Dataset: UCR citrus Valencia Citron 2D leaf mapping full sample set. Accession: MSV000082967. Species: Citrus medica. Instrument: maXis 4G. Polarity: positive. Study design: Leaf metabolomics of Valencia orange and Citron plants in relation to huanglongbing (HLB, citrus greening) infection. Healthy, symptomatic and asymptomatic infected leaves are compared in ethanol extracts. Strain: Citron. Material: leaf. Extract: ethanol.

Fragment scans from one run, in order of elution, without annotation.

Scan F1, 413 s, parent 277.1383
95.0703 <5> | 98.9824 <3> | 100.9891 <4> | 109.0247 <5> | 111.0803 <4> | 121.0986 <11> | 131.0004 <46> | 135.1122 <11> | 136.1214 <5> | 139.0390 <7> | 149.0137 <5> | 156.0350 <32> | 167.0201 <10> | 177.0008 <12> | 187.1080 <8> | 189.0421 <4> | 191.0141 <3> | 196.1113 <5> | 205.0419 <6> | 217.0071 <4> | 217.0332 <6> | 238.0382 <7> | 243.2046 <3> | 277.1398 <100>

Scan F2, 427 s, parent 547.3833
147.0419 <6> | 148.0403 <7> | 257.1689 <5> | 303.1879 <4> | 317.9556 <3> | 329.2043 <5> | 329.7774 <5> | 330.1546 <5> | 331.9056 <5> | 364.9967 <7> | 373.2778 <8> | 402.8525 <5> | 465.1250 <4> | 493.0739 <6> | 544.4247 <6> | 545.3847 <8> | 547.3862 <100>

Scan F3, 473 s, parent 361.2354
214.9625 <11> | 225.0704 <7> | 240.0040 <13> | 275.9568 <6> | 336.9585 <10> | 340.8386 <7> | 361.2391 <100>

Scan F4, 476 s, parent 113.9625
90.9043 <25> | 91.0068 <74> | 91.9949 <62> | 99.0040 <26> | 100.9470 <51> | 102.0087 <66> | 108.9596 <31> | 113.9632 <100>

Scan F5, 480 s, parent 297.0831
109.1040 <29> | 146.0339 <44> | 164.9851 <33> | 179.0254 <54> | 224.0343 <67> | 225.0425 <40> | 248.9892 <58> | 265.0257 <58> | 267.0044 <77> | 267.9937 <100> | 283.0276 <67> | 284.0249 <52> | 285.0345 <25> | 297.0836 <35>

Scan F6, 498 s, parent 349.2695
126.9704 <6> | 143.9440 <6> | 167.0656 <6> | 175.0162 <8> | 175.1496 <8> | 177.0144 <6> | 179.1420 <100> | 180.1584 <13> | 194.9856 <5> | 206.0661 <7> | 217.0317 <6> | 223.0968 <6> | 230.9156 <6> | 238.9115 <6> | 240.0028 <6> | 261.2185 <8> | 264.1978 <4> | 276.1942 <6> | 282.0286 <8> | 282.8676 <4> | 287.9241 <7> | 299.2083 <6> | 303.2690 <12> | 311.2734 <4> | 312.0930 <10> | 312.9910 <6> | 317.0844 <6> | 319.1793 <5> | 325.6729 <9> | 345.2333 <7> | 346.0854 <7> | 347.4088 <11>

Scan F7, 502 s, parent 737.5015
134.9190 <1> | 211.9442 <3> | 211.9969 <3> | 277.0514 <1> | 305.8235 <2> | 350.9804 <2> | 365.7798 <1> | 373.2315 <2> | 438.7511 <2> | 484.1460 <1> | 548.1419 <1> | 554.1526 <2> | 591.2140 <2> | 602.8396 <3> | 631.3987 <2> | 670.8725 <2> | 732.6416 <2> | 734.5333 <3> | 737.5013 <100>

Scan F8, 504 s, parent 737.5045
190.0818 <2> | 209.9304 <3> | 344.9513 <5> | 347.2014 <2> | 420.2348 <4> | 500.7824 <4> | 526.9125 <2> | 567.4397 <4> | 595.3922 <4> | 641.2679 <2> | 669.8888 <4> | 694.4376 <5> | 702.0309 <2> | 717.4953 <3> | 732.5687 <3> | 733.4323 <3> | 734.5701 <4> | 737.5026 <100>

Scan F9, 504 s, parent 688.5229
83.0673 <12> | 89.0484 <13> | 99.1172 <27> | 115.0740 <20> | 121.0523 <9> | 129.0710 <13> | 133.0792 <13> | 214.9622 <11> | 257.2516 <23> | 288.9390 <11> | 301.2776 <15> | 308.1619 <7> | 415.8948 <9> | 451.9327 <11> | 462.2234 <19> | 477.3701 <12> | 505.3118 <19> | 507.1740 <12> | 513.0560 <7> | 582.9932 <7> | 587.6553 <11> | 589.3123 <10> | 600.9784 <9> | 611.2234 <9> | 627.5032 <14> | 628.4691 <8> | 649.4539 <8> | 671.4871 <46> | 672.5178 <20> | 683.0491 <7> | 688.5232 <100>

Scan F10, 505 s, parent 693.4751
86.1031 <2> | 179.1097 <2> | 262.8447 <1> | 323.2598 <4> | 388.8853 <2> | 398.7281 <1> | 409.8746 <1> | 420.9272 <1> | 442.9146 <1> | 444.2822 <2> | 455.1183 <2> | 467.2091 <2> | 479.9756 <2> | 489.0113 <2> | 499.2286 <2> | 529.6605 <1> | 568.8074 <1> | 614.3180 <2> | 632.7603 <2> | 639.4034 <2> | 643.4484 <2> | 649.1415 <2> | 649.4670 <3> | 650.0114 <1> | 674.3121 <2> | 689.4799 <2> | 693.4752 <100>

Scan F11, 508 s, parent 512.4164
89.0578 <71> | 109.0366 <24> | 133.0878 <63> | 135.0987 <26> | 145.0310 <26> | 148.0482 <26> | 265.1615 <15> | 289.8132 <14> | 294.2054 <13> | 294.3152 <22> | 302.2788 <18> | 303.1140 <31> | 327.1940 <65> | 328.2099 <21> | 345.3853 <31> | 363.3076 <20> | 405.8260 <12> | 423.5179 <31> | 452.9478 <12> | 480.6964 <26> | 484.9817 <18> | 495.3906 <100>

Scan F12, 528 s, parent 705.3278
147.0467 <18> | 208.1108 <13> | 270.0221 <6> | 277.0623 <6> | 338.8918 <6> | 358.8748 <7> | 367.1505 <7> | 382.1971 <7> | 393.1362 <10> | 409.0261 <8> | 435.2134 <7> | 447.2183 <14> | 447.2616 <7> | 448.1884 <6> | 475.2106 <8> | 478.2242 <12> | 479.9345 <10> | 507.2488 <12> | 512.9519 <8> | 535.2396 <20> | 536.2428 <10> | 547.2327 <8> | 549.2482 <6> | 581.8752 <11> | 601.9612 <11> | 603.7710 <6> | 605.0505 <7> | 607.2572 <20> | 608.2645 <100> | 609.2274 <13> | 609.2907 <16> | 610.2728 <16> | 649.1644 <9> | 670.4907 <6> | 679.2545 <6> | 702.5419 <9>

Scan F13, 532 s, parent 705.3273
208.1059 <5> | 214.0779 <4> | 219.0711 <7> | 239.1185 <4> | 242.9741 <5> | 275.0858 <6> | 286.9856 <5> | 297.1567 <4> | 304.1295 <5> | 341.1615 <4> | 354.1677 <4> | 398.8837 <4> | 401.0461 <4> | 441.1591 <5> | 447.2172 <5> | 462.2193 <6> | 475.2178 <15> | 476.2301 <6> | 477.2224 <12> | 484.1863 <6> | 535.2354 <13> | 536.2545 <5> | 537.4907 <5> | 546.8777 <5> | 599.9379 <4> | 607.2487 <8> | 607.8806 <6> | 608.2615 <100> | 609.2725 <58> | 610.2534 <10> | 611.2725 <6> | 646.1371 <5> | 669.2756 <5> | 685.7854 <4> | 702.9874 <4> | 705.3374 <17>

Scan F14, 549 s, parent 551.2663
113.0487 <3> | 182.0855 <3> | 236.1331 <3> | 236.9989 <3> | 287.1472 <4> | 314.1649 <2> | 327.1829 <3> | 340.1314 <3> | 358.1602 <3> | 359.9921 <3> | 360.8801 <3> | 363.1844 <3> | 376.1707 <4> | 390.1824 <5> | 391.1923 <5> | 407.2182 <11> | 421.1917 <2> | 431.1907 <5> | 435.2187 <6> | 441.2033 <3> | 441.2461 <3> | 445.1996 <6> | 461.2310 <5> | 462.2618 <3> | 464.2208 <3> | 478.2383 <3> | 519.2559 <5> | 521.2694 <3> | 523.2662 <6> | 533.2484 <6> | 536.2532 <3> | 538.2435 <3> | 539.4976 <2> | 548.5275 <3> | 549.2510 <7> | 551.2651 <100>

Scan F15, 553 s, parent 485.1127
249.9787 <12> | 367.1675 <7> | 369.9717 <10> | 380.1285 <14> | 440.0782 <9> | 462.8532 <5> | 485.1157 <100>

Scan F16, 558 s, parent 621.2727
185.0045 <3> | 247.0018 <3> | 254.0897 <3> | 262.9192 <3> | 272.8696 <3> | 372.1387 <3> | 386.1461 <5> | 387.1589 <5> | 403.1617 <3> | 406.1656 <3> | 417.1769 <4> | 417.2233 <4> | 418.2034 <3> | 420.2332 <3> | 421.1482 <3> | 431.1986 <3> | 432.1895 <5> | 432.2328 <3> | 434.1920 <3> | 446.2155 <5> | 447.0866 <3> | 447.2117 <6> | 463.1324 <4> | 474.2147 <12> | 475.2114 <11> | 475.2449 <8> | 477.2525 <4> | 503.2450 <6> | 505.0109 <3> | 519.2471 <7> | 521.2566 <9> | 547.2442 <5> | 550.1405 <4> | 593.2820 <3> | 595.3356 <3> | 621.2701 <100>

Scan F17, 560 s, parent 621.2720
266.1146 <2> | 267.9482 <3> | 390.0618 <2> | 404.2540 <2> | 417.1802 <2> | 418.1778 <3> | 419.1901 <3> | 419.2210 <2> | 431.1848 <2> | 432.1938 <4> | 433.2052 <6> | 445.1937 <4> | 446.2043 <3> | 447.2111 <5> | 448.2146 <6> | 460.2113 <3> | 461.1969 <2> | 467.3678 <2> | 469.2953 <2> | 473.2301 <3> | 474.2189 <3> | 475.2088 <4> | 501.2105 <2> | 506.2286 <3> | 519.2405 <4> | 520.2444 <5> | 521.2535 <6> | 522.2590 <2> | 533.2241 <2> | 547.2289 <11> | 549.2500 <4> | 564.2404 <2> | 593.2785 <8> | 595.4145 <2> | 603.2659 <2> | 621.2723 <100>

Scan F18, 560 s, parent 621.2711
352.0665 <2> | 385.1576 <2> | 404.9039 <3> | 410.0812 <2> | 415.1956 <3> | 417.1633 <5> | 418.2094 <4> | 419.1793 <3> | 421.2379 <2> | 431.1893 <3> | 433.1956 <4> | 445.1982 <4> | 446.2065 <6> | 447.2168 <5> | 448.2334 <4> | 461.1997 <4> | 474.2083 <3> | 475.1996 <4> | 476.2043 <2> | 487.2094 <4> | 500.2352 <2> | 519.2374 <7> | 521.2281 <3> | 547.2330 <6> | 548.2381 <4> | 549.2416 <11> | 551.5410 <2> | 561.3595 <2> | 591.8656 <3> | 593.2880 <5> | 593.8821 <3> | 595.2994 <2> | 600.2301 <2> | 602.2516 <3> | 619.2589 <5> | 621.2715 <100>

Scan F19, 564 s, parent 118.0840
76.9299 <10> | 94.9414 <15> | 95.9426 <7> | 102.9447 <5> | 118.0863 <100>

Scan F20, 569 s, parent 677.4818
107.0399 <3> | 190.0742 <2> | 195.1186 <5> | 207.0327 <4> | 246.8847 <5> | 383.0515 <3> | 384.0155 <3> | 390.1137 <3> | 399.0504 <3> | 500.1648 <3> | 539.4192 <2> | 574.7714 <2> | 599.0300 <3> | 658.4911 <2> | 674.0000 <5> | 674.3936 <2> | 675.3093 <4> | 677.4822 <100>

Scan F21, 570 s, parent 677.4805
177.1124 <3> | 222.9227 <2> | 227.0422 <2> | 273.1221 <3> | 284.9534 <5> | 287.9348 <2> | 295.1410 <4> | 307.1663 <2> | 320.8999 <2> | 328.1570 <4> | 424.9604 <3> | 492.9455 <2> | 603.4045 <2> | 634.4473 <3> | 639.2427 <2> | 657.4980 <2> | 667.2876 <3> | 674.5275 <11> | 677.4822 <100>

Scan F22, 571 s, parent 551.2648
131.0847 <10> | 152.8951 <6> | 177.0196 <9> | 210.9812 <10> | 211.1188 <9> | 245.9442 <11> | 268.9100 <5> | 283.1521 <10> | 288.8815 <8> | 349.1466 <8> | 354.0167 <9> | 364.1548 <15> | 369.9576 <6> | 378.8781 <8> | 392.1987 <9> | 406.1730 <12> | 433.2339 <6> | 434.0887 <11> | 434.1784 <10> | 435.2140 <11> | 445.1742 <8> | 445.1967 <9> | 448.2010 <8> | 461.2406 <11> | 463.2239 <7> | 473.2066 <11> | 477.2209 <8> | 477.2788 <12> | 478.2639 <9> | 479.2461 <10> | 479.8322 <7> | 511.9196 <7> | 533.2498 <27> | 536.2708 <13> | 536.9924 <9> | 551.2706 <100>

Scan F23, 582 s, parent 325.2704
194.0347 <8> | 227.0197 <5> | 261.9241 <14> | 305.1142 <7> | 323.1472 <25> | 325.2747 <100>

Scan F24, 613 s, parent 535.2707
95.0454 <2> | 237.1128 <2> | 283.1471 <2> | 311.1431 <2> | 327.1669 <2> | 344.8015 <2> | 346.1343 <1> | 389.1764 <1> | 390.1849 <2> | 405.2087 <8> | 406.2191 <4> | 408.2284 <2> | 419.2224 <3> | 420.2315 <2> | 421.2243 <4> | 433.1940 <3> | 433.2460 <3> | 434.2450 <2> | 435.2648 <2> | 436.2500 <4> | 437.2702 <2> | 447.2213 <12> | 448.2152 <2> | 448.2579 <1> | 461.2302 <4> | 462.2470 <2> | 462.8743 <2> | 463.2771 <2> | 477.2247 <2> | 477.8402 <2> | 506.2224 <2> | 507.2296 <2> | 507.2850 <3> | 520.2491 <4> | 520.6442 <2> | 535.2710 <100>

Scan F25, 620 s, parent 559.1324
151.0754 <3> | 162.9952 <3> | 164.1247 <3> | 223.0612 <4> | 224.0621 <3> | 225.0351 <2> | 225.0608 <2> | 227.0336 <3> | 228.0741 <2> | 299.0606 <2> | 300.0566 <2> | 316.7500 <2> | 343.9637 <3> | 357.0463 <3> | 359.0620 <1> | 371.1002 <2> | 373.1010 <2> | 385.2633 <1> | 419.7922 <2> | 426.9403 <4> | 455.8795 <2> | 501.9847 <2> | 510.7228 <2> | 512.2817 <3> | 521.1443 <2> | 526.8480 <2> | 535.1833 <2> | 540.2775 <2> | 553.1956 <2> | 556.3786 <1> | 559.1304 <100>

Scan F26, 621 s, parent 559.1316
223.0647 <2> | 224.0609 <1> | 227.0256 <1> | 266.0207 <1> | 267.0234 <1> | 274.1426 <1> | 285.0136 <1> | 287.0132 <1> | 297.0782 <1> | 299.0854 <1> | 301.0609 <2> | 302.0667 <1> | 340.8753 <1> | 353.0206 <1> | 353.2087 <1> | 356.0751 <1> | 357.0443 <1> | 357.0809 <2> | 358.0711 <1> | 371.0824 <1> | 371.1282 <1> | 372.0776 <1> | 372.1042 <2> | 373.0975 <4> | 374.1111 <3> | 375.1098 <1> | 401.0363 <1> | 413.8221 <1> | 424.0413 <1> | 440.8711 <1> | 447.1255 <1> | 501.8260 <1> | 505.1095 <1> | 554.4284 <1> | 557.3978 <1> | 559.1328 <100>

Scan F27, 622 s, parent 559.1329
123.0814 <2> | 223.0640 <2> | 224.0634 <3> | 226.0461 <1> | 226.0601 <2> | 269.9699 <1> | 276.9664 <2> | 299.0607 <3> | 300.0607 <2> | 306.0088 <3> | 320.1240 <2> | 337.1006 <2> | 357.0677 <2> | 371.0905 <2> | 372.1080 <5> | 373.1025 <2> | 374.0969 <2> | 430.7972 <1> | 469.8794 <1> | 488.8212 <1> | 516.7506 <1> | 543.8474 <1> | 559.1340 <100>

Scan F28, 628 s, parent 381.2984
95.0173 <8> | 135.0667 <4> | 214.1182 <6> | 263.1500 <4> | 272.0441 <5> | 299.0418 <3> | 316.8343 <3> | 335.1100 <3> | 338.3508 <5> | 339.9435 <4> | 340.1657 <3> | 341.8643 <2> | 347.0775 <6> | 354.3484 <4> | 367.0083 <4> | 370.0190 <5> | 373.2851 <6> | 373.7632 <4> | 376.0093 <3> | 378.2925 <6> | 381.3007 <100>

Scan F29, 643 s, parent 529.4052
115.0717 <50> | 162.9130 <67> | 167.0423 <55> | 177.0580 <100> | 253.1147 <40> | 361.0319 <50> | 370.8112 <30> | 399.9487 <67> | 509.4406 <42> | 524.1192 <65> | 527.1661 <35>

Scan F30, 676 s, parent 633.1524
111.0552 <5> | 155.0635 <5> | 167.0515 <6> | 208.0276 <3> | 223.0648 <6> | 224.0633 <7> | 225.0528 <8> | 227.0218 <4> | 241.1927 <4> | 266.0251 <7> | 276.9698 <3> | 280.1505 <4> | 283.0456 <6> | 285.0181 <10> | 287.0005 <3> | 298.9482 <5> | 299.0512 <3> | 299.0833 <4> | 301.0632 <3> | 302.0627 <3> | 305.0057 <4> | 331.8907 <4> | 357.0680 <3> | 362.8044 <7> | 371.0989 <7> | 373.0501 <3> | 373.0783 <5> | 375.0931 <4> | 440.8894 <4> | 455.2198 <3> | 466.7398 <5> | 469.7522 <3> | 491.3193 <3> | 550.5054 <3> | 558.9449 <4> | 633.1508 <100>

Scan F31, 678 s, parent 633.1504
156.0135 <1> | 169.0339 <1> | 207.0338 <2> | 223.0564 <1> | 225.0528 <2> | 229.0165 <1> | 281.0532 <1> | 285.0107 <1> | 287.0018 <1> | 293.8850 <1> | 298.0894 <2> | 300.0776 <1> | 301.0609 <2> | 318.7968 <1> | 355.0219 <1> | 355.0684 <3> | 356.0721 <4> | 357.0681 <2> | 360.0715 <2> | 360.8341 <2> | 365.1369 <1> | 371.1421 <2> | 372.1101 <2> | 373.1015 <6> | 374.1019 <1> | 376.0682 <2> | 514.7641 <1> | 585.7598 <1> | 589.9370 <2> | 617.4260 <1> | 622.1197 <2> | 625.7849 <1> | 629.4650 <1> | 630.7951 <2> | 630.9711 <1> | 633.1507 <100>

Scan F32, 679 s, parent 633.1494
137.0819 <10> | 213.0047 <6> | 215.0887 <6> | 223.0601 <10> | 225.0575 <11> | 226.0601 <8> | 302.0601 <4> | 359.0348 <6> | 372.0685 <5> | 372.1108 <4> | 373.1077 <10> | 374.0945 <8> | 377.2711 <5> | 378.7102 <5> | 432.0851 <4> | 446.1180 <5> | 447.1016 <3> | 502.2417 <4> | 510.4108 <4> | 524.7611 <6> | 526.8118 <5> | 571.9852 <3> | 572.0447 <5> | 575.8895 <6> | 577.1827 <4> | 577.3593 <5> | 593.0397 <3> | 605.6438 <4> | 611.2448 <6> | 626.8797 <4> | 630.4861 <5> | 631.4169 <5> | 633.1504 <100>

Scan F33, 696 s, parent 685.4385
130.0247 <4> | 133.0293 <6> | 181.0565 <6> | 194.9926 <7> | 278.9137 <8> | 295.8955 <10> | 327.0898 <11> | 331.2697 <10> | 459.4278 <5> | 472.9646 <10> | 499.2693 <6> | 525.6312 <9> | 535.7758 <5> | 553.3272 <6> | 608.3924 <6> | 648.9173 <9> | 665.4810 <9> | 683.4478 <13> | 683.5608 <4> | 685.4409 <100>

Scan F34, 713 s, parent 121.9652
80.9312 <4> | 98.9410 <7> | 121.9651 <100>

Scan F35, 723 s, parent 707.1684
167.0589 <2> | 215.9994 <3> | 225.0546 <6> | 226.0025 <3> | 227.0516 <3> | 261.0826 <2> | 284.8145 <2> | 284.9902 <3> | 287.0162 <2> | 300.0586 <3> | 321.9170 <2> | 339.0958 <2> | 356.0682 <2> | 358.0769 <2> | 367.7536 <3> | 371.1038 <5> | 373.0851 <2> | 416.7791 <3> | 431.0797 <2> | 447.1235 <7> | 448.1139 <2> | 492.9167 <3> | 528.7668 <3> | 539.2320 <2> | 542.0102 <3> | 562.8928 <2> | 564.4448 <2> | 598.7438 <2> | 612.4728 <3> | 619.7340 <4> | 702.2271 <2> | 703.7202 <3> | 703.8305 <2> | 705.2373 <2> | 705.4839 <4> | 707.1660 <100>

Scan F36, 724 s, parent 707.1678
150.0448 <1> | 183.1108 <1> | 202.9755 <1> | 224.0672 <1> | 226.0383 <2> | 227.0398 <2> | 265.0230 <1> | 266.9971 <2> | 267.9937 <1> | 281.0533 <1> | 285.0176 <1> | 287.0099 <2> | 299.0638 <2> | 333.1870 <1> | 346.9936 <1> | 355.0773 <1> | 358.0738 <2> | 361.0286 <2> | 363.8160 <1> | 371.1097 <2> | 373.1018 <3> | 421.0178 <1> | 429.1002 <1> | 431.0907 <2> | 432.0883 <2> | 445.1042 <2> | 447.1230 <2> | 449.1232 <1> | 467.9317 <1> | 523.6811 <1> | 546.2206 <1> | 547.6953 <1> | 660.9163 <1> | 703.6840 <1> | 705.5654 <1> | 707.1666 <100>

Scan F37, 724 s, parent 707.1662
148.0337 <1> | 149.0443 <1> | 151.0407 <1> | 151.1088 <1> | 167.0704 <1> | 267.9954 <2> | 268.9949 <2> | 269.9915 <1> | 281.0484 <2> | 285.0070 <1> | 297.0760 <1> | 298.0851 <2> | 299.0674 <6> | 300.0526 <2> | 315.9394 <1> | 337.1419 <1> | 355.0683 <3> | 356.0740 <3> | 357.0584 <2> | 361.0298 <4> | 372.0903 <1> | 373.1017 <4> | 374.0894 <1> | 429.1017 <1> | 430.0798 <2> | 443.9659 <1> | 447.1168 <5> | 447.2097 <1> | 450.9230 <1> | 453.0424 <1> | 461.2630 <1> | 463.2082 <1> | 532.7745 <1> | 539.0287 <2> | 643.6289 <2> | 707.1654 <100>

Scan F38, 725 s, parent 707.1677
147.0418 <3> | 150.0410 <2> | 167.0519 <3> | 196.9790 <3> | 208.0724 <3> | 224.0607 <2> | 225.0438 <2> | 252.0919 <4> | 268.9826 <4> | 283.0289 <2> | 284.8088 <3> | 287.0036 <4> | 299.0608 <3> | 319.0251 <3> | 319.8613 <2> | 356.0381 <3> | 357.0568 <3> | 359.0365 <3> | 367.1685 <2> | 370.7600 <2> | 371.0922 <2> | 372.1053 <3> | 375.0767 <2> | 431.1003 <2> | 445.1277 <2> | 446.1107 <5> | 485.3354 <2> | 560.8928 <2> | 562.4166 <2> | 564.0474 <2> | 568.6931 <3> | 651.0025 <2> | 660.4449 <2> | 704.5043 <2> | 705.5143 <3> | 707.1683 <100>

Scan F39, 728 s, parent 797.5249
85.0288 <2> | 97.0949 <2> | 101.0568 <2> | 158.0887 <1> | 184.8864 <2> | 203.0509 <2> | 209.0101 <2> | 237.1529 <3> | 245.0573 <2> | 275.0856 <1> | 307.1541 <2> | 318.8663 <2> | 335.2585 <2> | 336.2656 <1> | 366.8907 <2> | 369.1971 <2> | 370.8994 <2> | 373.0806 <1> | 400.8822 <1> | 433.7949 <1> | 457.4115 <4> | 459.1832 <2> | 488.0184 <2> | 488.8103 <3> | 497.3120 <2> | 519.2960 <20> | 520.1732 <2> | 520.3020 <14> | 521.2950 <2> | 579.6569 <1> | 634.4019 <2> | 735.3448 <2> | 778.0526 <3> | 794.5265 <2> | 795.4103 <3> | 797.5190 <100>

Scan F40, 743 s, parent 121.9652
103.9613 <3> | 116.9522 <2> | 121.9645 <100>
